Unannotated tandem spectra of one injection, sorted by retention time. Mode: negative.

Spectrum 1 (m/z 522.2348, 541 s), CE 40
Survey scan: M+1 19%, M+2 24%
Mass | abundance
---: | ---:
78.958 | 135
112.984 | 49
152.995 | 182
218.059 | 83
218.098 | 75
267.233 | 1000
421.232 | 43
464.279 | 256
522.234 | 289

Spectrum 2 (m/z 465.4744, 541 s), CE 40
Mass | abundance
---: | ---:
78.958 | 41
267.233 | 342
268.237 | 1000

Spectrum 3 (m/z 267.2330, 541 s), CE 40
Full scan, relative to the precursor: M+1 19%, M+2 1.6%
Mass | abundance
---: | ---:
218.004 | 21
267.233 | 1000

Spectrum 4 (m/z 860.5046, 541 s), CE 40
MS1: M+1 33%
Mass | abundance
---: | ---:
78.958 | 80
217.941 | 146
217.968 | 360
227.201 | 339
267.233 | 1000
268.238 | 57
395.220 | 182
464.277 | 606
510.243 | 46
730.995 | 49

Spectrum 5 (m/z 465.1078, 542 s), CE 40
Mass | abundance
---: | ---:
78.958 | 83
267.233 | 780
268.237 | 1000

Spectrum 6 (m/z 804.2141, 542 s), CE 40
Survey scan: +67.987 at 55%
Mass | abundance
---: | ---:
112.984 | 312
121.920 | 71
180.972 | 74
214.048 | 93
267.233 | 1000
269.191 | 70
464.280 | 188
497.321 | 82
516.002 | 77
532.269 | 321
676.042 | 76
693.900 | 78
760.369 | 78

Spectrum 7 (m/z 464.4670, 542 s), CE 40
Mass | abundance
---: | ---:
267.233 | 1000
268.236 | 77

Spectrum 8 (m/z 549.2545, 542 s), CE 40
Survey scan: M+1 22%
Mass | abundance
---: | ---:
61.987 | 447
78.958 | 202
152.996 | 40
217.940 | 57
217.966 | 277
253.216 | 131
267.233 | 1000
268.237 | 44
464.276 | 249
481.257 | 98
549.255 | 427

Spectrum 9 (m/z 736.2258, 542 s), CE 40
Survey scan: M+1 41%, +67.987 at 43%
Mass | abundance
---: | ---:
78.958 | 48
112.984 | 287
196.037 | 45
226.197 | 42
267.233 | 1000
464.278 | 373
532.266 | 381

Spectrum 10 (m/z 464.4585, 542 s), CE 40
Mass | abundance
---: | ---:
267.233 | 1000
268.236 | 70

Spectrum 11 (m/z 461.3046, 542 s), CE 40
Mass | abundance
---: | ---:
78.957 | 694
128.036 | 571
145.083 | 647
154.115 | 661
241.190 | 620
253.217 | 1000
436.952 | 666

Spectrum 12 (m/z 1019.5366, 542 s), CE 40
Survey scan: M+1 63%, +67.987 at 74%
Mass | abundance
---: | ---:
78.958 | 49
267.233 | 1000
464.277 | 412
532.264 | 63
951.546 | 109

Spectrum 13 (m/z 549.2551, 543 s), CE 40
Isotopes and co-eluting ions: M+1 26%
Mass | abundance
---: | ---:
61.987 | 462
78.958 | 161
152.995 | 91
217.902 | 51
217.947 | 117
224.806 | 46
253.216 | 155
267.233 | 1000
268.236 | 42
352.208 | 57
464.278 | 190
481.257 | 146
549.255 | 344

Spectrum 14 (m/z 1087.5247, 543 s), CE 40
Mass | abundance
---: | ---:
78.958 | 50
267.233 | 1000
268.237 | 52
464.277 | 470
532.265 | 185
951.541 | 69

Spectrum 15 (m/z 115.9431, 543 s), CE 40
Mass | abundance
---: | ---:
99.925 | 1000
100.925 | 44

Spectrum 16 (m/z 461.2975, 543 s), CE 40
Mass | abundance
---: | ---:
65.088 | 506
78.958 | 501
253.218 | 1000
326.933 | 461

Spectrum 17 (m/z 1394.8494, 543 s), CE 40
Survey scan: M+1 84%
Mass | abundance
---: | ---:
267.233 | 1000
464.277 | 757

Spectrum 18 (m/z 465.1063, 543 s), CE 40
Mass | abundance
---: | ---:
78.958 | 63
267.233 | 1000
268.236 | 708

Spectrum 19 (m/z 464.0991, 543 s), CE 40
Mass | abundance
---: | ---:
267.233 | 1000
268.236 | 42

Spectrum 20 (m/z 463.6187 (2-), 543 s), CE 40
Mass | abundance
---: | ---:
267.233 | 1000

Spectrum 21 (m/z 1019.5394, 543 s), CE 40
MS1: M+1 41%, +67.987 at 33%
Mass | abundance
---: | ---:
78.958 | 59
267.233 | 1000
268.236 | 49
464.278 | 394
532.268 | 68
951.548 | 98

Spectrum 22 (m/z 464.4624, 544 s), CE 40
Mass | abundance
---: | ---:
267.233 | 1000
268.236 | 79

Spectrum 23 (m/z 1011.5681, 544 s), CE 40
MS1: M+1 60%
Mass | abundance
---: | ---:
78.958 | 762
96.968 | 64
152.995 | 1000
253.217 | 302
267.233 | 275
546.283 | 172
560.299 | 142
1011.571 | 278

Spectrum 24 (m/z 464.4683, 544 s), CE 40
Mass | abundance
---: | ---:
267.234 | 1000
268.236 | 79

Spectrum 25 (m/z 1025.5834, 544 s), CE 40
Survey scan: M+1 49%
Mass | abundance
---: | ---:
78.958 | 757
96.968 | 73
152.995 | 1000
253.217 | 102
267.233 | 555
560.299 | 226
993.560 | 161
1025.586 | 214

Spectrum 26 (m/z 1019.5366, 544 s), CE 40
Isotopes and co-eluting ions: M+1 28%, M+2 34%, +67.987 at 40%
Mass | abundance
---: | ---:
78.958 | 68
267.233 | 1000
268.237 | 51
464.277 | 344
532.268 | 55
951.540 | 84

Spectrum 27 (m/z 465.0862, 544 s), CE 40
Mass | abundance
---: | ---:
267.233 | 1000
268.236 | 547

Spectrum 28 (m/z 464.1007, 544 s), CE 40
Mass | abundance
---: | ---:
267.233 | 1000

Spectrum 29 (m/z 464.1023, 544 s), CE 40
Mass | abundance
---: | ---:
78.958 | 68
267.233 | 1000
268.237 | 832

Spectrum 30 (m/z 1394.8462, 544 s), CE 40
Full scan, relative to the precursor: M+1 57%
Mass | abundance
---: | ---:
267.233 | 1000
268.236 | 46
464.278 | 793
465.279 | 45

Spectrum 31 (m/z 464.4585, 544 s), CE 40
Mass | abundance
---: | ---:
267.233 | 1000
268.236 | 52

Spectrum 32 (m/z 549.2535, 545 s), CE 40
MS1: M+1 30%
Mass | abundance
---: | ---:
61.987 | 427
78.958 | 276
152.995 | 221
253.217 | 935
267.233 | 1000
268.238 | 60
464.276 | 249
481.257 | 808
549.252 | 390

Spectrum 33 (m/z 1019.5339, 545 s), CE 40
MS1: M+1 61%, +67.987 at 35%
Mass | abundance
---: | ---:
78.958 | 49
267.233 | 1000
268.237 | 60
464.277 | 442
532.265 | 85
951.545 | 115

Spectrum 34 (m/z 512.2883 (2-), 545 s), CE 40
Mass | abundance
---: | ---:
78.958 | 110
152.995 | 345
253.217 | 156
267.233 | 1000
268.236 | 76
512.288 | 224
603.343 | 44
757.346 | 141

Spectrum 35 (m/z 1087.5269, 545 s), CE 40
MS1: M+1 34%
Mass | abundance
---: | ---:
78.958 | 53
218.799 | 152
267.233 | 1000
268.236 | 59
464.278 | 424
532.265 | 206
951.551 | 105

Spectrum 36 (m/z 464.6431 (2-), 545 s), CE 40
Mass | abundance
---: | ---:
267.233 | 1000
268.236 | 104

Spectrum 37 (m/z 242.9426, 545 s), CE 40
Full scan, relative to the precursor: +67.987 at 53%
Mass | abundance
---: | ---:
118.965 | 170
146.960 | 796
174.955 | 1000

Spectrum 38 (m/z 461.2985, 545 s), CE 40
Mass | abundance
---: | ---:
107.849 | 637
123.942 | 544
124.076 | 555
253.218 | 1000

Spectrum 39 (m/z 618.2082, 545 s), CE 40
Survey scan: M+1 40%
Mass | abundance
---: | ---:
78.958 | 128
100.933 | 229
106.936 | 65
115.919 | 1000
130.943 | 754
224.815 | 108
262.170 | 64
267.231 | 118
268.230 | 65
482.260 | 72
581.743 | 74

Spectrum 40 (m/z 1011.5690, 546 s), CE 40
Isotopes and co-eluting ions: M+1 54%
Mass | abundance
---: | ---:
78.958 | 744
96.968 | 73
152.995 | 1000
253.217 | 278
267.233 | 277
546.283 | 204
560.298 | 186
1011.570 | 717

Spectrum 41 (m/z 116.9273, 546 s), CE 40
Mass | abundance
---: | ---:
99.925 | 194
100.925 | 34
116.928 | 1000

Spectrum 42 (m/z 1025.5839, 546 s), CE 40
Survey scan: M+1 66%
Mass | abundance
---: | ---:
78.958 | 746
96.968 | 82
152.995 | 1000
253.216 | 100
267.233 | 533
560.300 | 231
993.553 | 127
1025.588 | 258

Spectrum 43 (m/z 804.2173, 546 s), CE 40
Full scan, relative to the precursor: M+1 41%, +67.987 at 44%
Mass | abundance
---: | ---:
112.984 | 635
120.054 | 128
144.055 | 112
267.233 | 1000
355.657 | 122
464.277 | 281
532.262 | 240
545.535 | 154

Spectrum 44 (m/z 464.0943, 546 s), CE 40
Mass | abundance
---: | ---:
267.233 | 1000

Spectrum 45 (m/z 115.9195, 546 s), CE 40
Mass | abundance
---: | ---:
99.925 | 319
100.924 | 15
115.920 | 1000

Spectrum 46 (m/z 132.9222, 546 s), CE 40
Mass | abundance
---: | ---:
100.932 | 58
115.920 | 1000
116.920 | 83
117.918 | 64
132.922 | 115

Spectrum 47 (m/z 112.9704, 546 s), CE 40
Mass | abundance
---: | ---:
68.995 | 1000
84.989 | 186
85.028 | 56
97.930 | 216
112.971 | 558

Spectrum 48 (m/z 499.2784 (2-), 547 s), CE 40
Mass | abundance
---: | ---:
78.958 | 450
103.274 | 219
152.995 | 729
198.308 | 165
213.725 | 170
218.176 | 236
218.210 | 1000
218.243 | 281
218.420 | 180
218.443 | 603
218.464 | 664
218.486 | 241
227.202 | 275
253.217 | 646
255.234 | 431
267.233 | 226
499.281 | 621

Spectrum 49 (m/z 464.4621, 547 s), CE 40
Mass | abundance
---: | ---:
78.958 | 45
267.233 | 1000
268.236 | 54

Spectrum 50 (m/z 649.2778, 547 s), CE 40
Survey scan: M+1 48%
Mass | abundance
---: | ---:
78.958 | 1000
117.874 | 76
119.053 | 82
119.087 | 97
121.058 | 85
152.995 | 698
171.006 | 332
224.820 | 126
227.870 | 80
267.229 | 87
284.193 | 98
493.886 | 91
649.283 | 253

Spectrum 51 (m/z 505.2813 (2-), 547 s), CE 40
Mass | abundance
---: | ---:
78.958 | 248
152.995 | 687
196.037 | 45
217.933 | 158
253.217 | 902
254.220 | 53
267.233 | 1000
268.236 | 53
505.281 | 921
603.342 | 65
743.330 | 82
757.346 | 105

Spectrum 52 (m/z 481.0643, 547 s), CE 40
Mass | abundance
---: | ---:
78.958 | 133
152.995 | 290
253.217 | 1000

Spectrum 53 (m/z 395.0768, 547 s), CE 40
Mass | abundance
---: | ---:
78.958 | 82
110.984 | 66
167.011 | 86
227.202 | 1000

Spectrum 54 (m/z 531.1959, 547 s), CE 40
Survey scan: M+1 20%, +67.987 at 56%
Mass | abundance
---: | ---:
78.958 | 115
167.011 | 74
218.019 | 158
218.055 | 48
224.799 | 49
224.822 | 58
227.201 | 521
267.233 | 1000
395.221 | 225
463.204 | 187
464.277 | 451

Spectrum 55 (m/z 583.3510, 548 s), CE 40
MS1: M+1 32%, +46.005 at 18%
Mass | abundance
---: | ---:
78.958 | 62
146.960 | 64
174.956 | 156
217.889 | 85
217.916 | 56
242.944 | 70
267.233 | 1000
583.353 | 180

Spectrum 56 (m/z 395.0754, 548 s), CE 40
Mass | abundance
---: | ---:
78.958 | 85
110.984 | 70
167.010 | 86
227.201 | 1000

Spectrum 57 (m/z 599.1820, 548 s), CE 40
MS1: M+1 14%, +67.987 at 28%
Mass | abundance
---: | ---:
78.958 | 116
110.984 | 65
112.984 | 182
145.128 | 50
146.938 | 52
152.995 | 147
167.010 | 113
217.865 | 129
217.891 | 442
227.201 | 776
267.233 | 1000
267.798 | 59
295.186 | 65
395.220 | 291
463.207 | 194
464.278 | 84
507.868 | 59
578.982 | 51

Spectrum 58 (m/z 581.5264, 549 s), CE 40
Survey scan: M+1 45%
Mass | abundance
---: | ---:
68.883 | 180
78.958 | 867
152.995 | 922
217.749 | 298
217.786 | 1000
217.821 | 434
219.040 | 395
219.062 | 801
219.084 | 523
267.233 | 834
268.235 | 876
306.823 | 187
369.416 | 212
382.071 | 197
407.222 | 189
464.561 | 189
465.286 | 331

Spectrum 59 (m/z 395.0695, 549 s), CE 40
Mass | abundance
---: | ---:
78.958 | 85
110.984 | 64
167.011 | 97
227.201 | 1000

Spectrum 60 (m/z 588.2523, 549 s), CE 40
Mass | abundance
---: | ---:
78.958 | 137
80.007 | 43
85.066 | 40
112.984 | 750
121.164 | 43
131.012 | 50
152.994 | 116
180.972 | 120
248.960 | 358
255.233 | 1000
316.949 | 162
452.277 | 421
520.264 | 178

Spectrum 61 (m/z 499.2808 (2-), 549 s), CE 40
Mass | abundance
---: | ---:
78.958 | 250
115.160 | 110
135.951 | 105
152.995 | 585
158.978 | 183
199.317 | 108
217.776 | 348
217.803 | 1000
227.202 | 172
253.217 | 704
253.246 | 97
254.218 | 167
255.233 | 412
303.453 | 148
310.995 | 110
314.981 | 151
499.284 | 480

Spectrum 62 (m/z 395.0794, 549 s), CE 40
Mass | abundance
---: | ---:
78.958 | 86
110.984 | 64
167.010 | 93
227.201 | 1000

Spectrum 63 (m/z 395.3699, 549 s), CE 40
Mass | abundance
---: | ---:
78.958 | 82
110.984 | 62
167.010 | 96
227.201 | 1000
228.205 | 45

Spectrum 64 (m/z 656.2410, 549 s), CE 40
Mass | abundance
---: | ---:
69.031 | 89
78.879 | 92
112.976 | 109
112.984 | 606
248.961 | 211
255.232 | 1000
316.949 | 276
333.812 | 101
452.277 | 481
497.950 | 104
520.265 | 239
533.453 | 100

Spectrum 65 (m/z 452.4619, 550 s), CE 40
Mass | abundance
---: | ---:
255.233 | 1000
256.236 | 59

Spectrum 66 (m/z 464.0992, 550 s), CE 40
Mass | abundance
---: | ---:
78.958 | 77
196.037 | 57
267.233 | 1000

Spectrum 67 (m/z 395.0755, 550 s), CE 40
Mass | abundance
---: | ---:
78.958 | 94
110.984 | 71
167.010 | 94
227.201 | 1000

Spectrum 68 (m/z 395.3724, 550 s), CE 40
Mass | abundance
---: | ---:
78.958 | 98
110.984 | 77
167.010 | 91
227.201 | 1000
228.205 | 51

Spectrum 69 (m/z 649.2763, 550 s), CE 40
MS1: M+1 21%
Mass | abundance
---: | ---:
78.958 | 810
152.994 | 595
171.006 | 330
186.121 | 83
218.111 | 1000
219.927 | 79
240.971 | 112
256.879 | 110
649.282 | 255

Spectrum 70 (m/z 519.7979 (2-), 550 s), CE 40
Mass | abundance
---: | ---:
78.958 | 94
152.995 | 149
218.287 | 97
227.201 | 46
255.233 | 1000
267.233 | 348
452.278 | 552

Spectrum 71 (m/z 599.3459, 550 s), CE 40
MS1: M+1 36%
Mass | abundance
---: | ---:
78.958 | 133
152.994 | 139
167.010 | 53
218.101 | 146
227.201 | 245
267.233 | 1000
268.236 | 55
395.221 | 115
463.206 | 84
464.281 | 60
599.348 | 281

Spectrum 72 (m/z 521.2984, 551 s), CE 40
Mass | abundance
---: | ---:
78.958 | 191
112.984 | 1000
152.995 | 118
180.972 | 148
196.037 | 72
218.055 | 54
218.091 | 125
219.048 | 71
219.070 | 95
219.091 | 45
248.960 | 383
255.232 | 204
256.236 | 597
267.233 | 756
316.948 | 109
453.282 | 351
464.277 | 248
521.300 | 178

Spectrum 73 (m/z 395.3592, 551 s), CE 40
Mass | abundance
---: | ---:
78.958 | 94
110.984 | 69
167.010 | 104
227.201 | 1000
228.205 | 66

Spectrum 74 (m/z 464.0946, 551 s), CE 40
Mass | abundance
---: | ---:
78.958 | 100
196.037 | 69
267.233 | 1000

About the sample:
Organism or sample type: Edwardsiella tarda
Mass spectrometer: Agilent 6470A
Treatment: exogenous L-arginine
Material: Bacterial cells
Strain: ATCC 15947
Time: 5 h
Medium: M9 minimal medium
Sample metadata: sample source: Wild-type
Data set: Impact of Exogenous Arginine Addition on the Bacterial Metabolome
